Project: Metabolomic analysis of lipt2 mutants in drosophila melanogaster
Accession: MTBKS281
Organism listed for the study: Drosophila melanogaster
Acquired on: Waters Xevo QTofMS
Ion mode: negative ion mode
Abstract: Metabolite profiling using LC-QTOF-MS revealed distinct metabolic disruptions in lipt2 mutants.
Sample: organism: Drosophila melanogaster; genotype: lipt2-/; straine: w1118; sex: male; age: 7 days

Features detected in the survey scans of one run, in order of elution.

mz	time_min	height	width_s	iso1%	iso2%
155.067	13.32	1.1e1	7	-	-
200.093	13.34	1.4e1	8	-	-
87.044	13.34	1.1e1	10	-	-
189.054	13.36	1.9e1	8	-	-
144.972	13.36	1.6e1	16	-	-
105.022	13.38	4.1e0	6	-	-
94.923	13.41	7.0e0	7	-	-
157.993	13.42	2.4e1	7	-	-
118.970	13.42	8.4e0	10	-	-
132.948	13.45	2.6e1	8	-	-
134.946	13.45	1.2e1	8	-	-
104.953	13.45	1.0e1	17	-	-
235.067	13.45	6.1e0	6	-	-
105.016	13.45	6.0e0	10	-	-
224.980	13.45	5.1e0	8	-	-
114.994	13.45	3.0e0	4	-	-
116.970	13.46	2.3e1	18	-	-
119.036	13.46	1.9e1	6	-	-
217.049	13.48	2.3e1	21	-	-
169.051	13.48	8.1e0	6	-	-
254.959	13.48	6.1e0	6	-	-
87.049	13.49	8.9e0	9	-	-
115.073	13.50	3.7e0	7	-	-
91.003	13.51	4.1e0	3	-	-
94.928	13.52	6.7e0	5	-	-
184.057	13.52	4.4e0	4	-	-
210.960	13.52	3.0e0	10	-	-
132.944	13.53	2.7e1	8	-	-
87.006	13.53	7.5e0	10	-	-
114.055	13.53	5.1e0	7	-	-
173.116	13.53	4.1e0	9	-	-
108.900	13.55	1.6e1	17	-	-
125.043	13.55	7.1e0	5	-	-
338.928	13.56	6.1e0	5	-	-
99.048	13.56	5.1e0	6	-	-
320.997	13.56	4.1e0	4	-	-
116.974	13.57	1.6e1	4	-	-
192.038	13.57	5.1e0	4	-	-
85.032	13.57	3.0e0	12	-	-
404.951	13.57	3.0e0	5	-	-
118.973	13.58	1.1e1	6	-	-
96.966	13.58	5.1e0	3	-	-
133.013	13.58	4.1e0	6	-	-
144.971	13.59	1.4e1	5	-	-
189.055	13.59	5.0e0	3	-	-
157.992	13.62	2.2e1	10	-	-
118.930	13.63	2.1e1	15	-	-
118.970	13.63	1.0e1	8	-	-
60.017	13.64	8.1e0	6	-	-
169.088	13.65	2.2e1	6	-	-
94.925	13.65	9.1e0	8	-	-
154.087	13.65	6.1e0	8	-	-
195.809	13.66	3.0e0	5	-	-
200.101	13.67	1.7e1	6	-	-
135.045	13.67	6.1e0	6	-	-
111.083	13.67	5.1e0	4	-	-
209.001	13.67	5.1e0	6	-	-
242.147	13.67	3.0e0	4	-	-
117.018	13.69	7.1e0	15	-	-
121.033	13.69	4.1e0	4	-	-
116.973	13.70	1.9e1	11	-	-
168.989	13.70	1.4e1	6	-	-
280.125	13.70	8.7e0	6	-	-
112.898	13.71	5.1e0	5	-	-
132.949	13.72	2.2e1	15	-	-
129.016	13.72	5.1e0	3	-	-
192.046	13.72	3.0e0	4	-	-
128.004	13.73	9.5e0	6	-	-
149.062	13.74	1.7e1	6	-	-
99.042	13.74	6.7e0	8	-	-
206.079	13.74	6.1e0	8	-	-
101.020	13.74	5.1e0	5	-	-
102.957	13.76	2.1e1	19	-	-
94.927	13.76	1.3e1	5	-	-
157.087	13.76	8.1e0	4	-	-
179.060	13.76	3.2e0	4	-	-
218.053	13.76	3.0e0	5	-	-
130.946	13.77	2.2e1	8	-	-
143.028	13.77	1.1e1	6	-	-
61.018	13.77	3.0e0	8	-	-
83.019	13.77	3.0e0	8	-	-
219.047	13.78	1.0e1	6	-	-
182.986	13.79	1.7e1	10	-	-
238.996	13.79	9.1e0	13	-	-
68.998	13.79	2.0e0	4	-	-
60.017	13.80	9.1e0	21	-	-
168.994	13.80	8.1e0	5	-	-
170.079	13.80	6.1e0	8	-	-
207.063	13.80	3.0e0	4	-	-
87.009	13.81	1.0e1	8	-	-
240.129	13.81	4.1e0	7	-	-
134.945	13.83	1.0e1	4	-	-
168.982	13.83	7.9e0	6	-	-
266.209	13.83	6.1e0	5	-	-
131.947	13.83	3.0e0	9	-	-
118.927	13.84	2.3e1	13	-	-
144.974	13.84	1.8e1	8	-	-
118.974	13.85	7.1e0	4	-	-
120.033	13.85	3.0e0	5	-	-
116.971	13.86	1.9e1	11	-	-
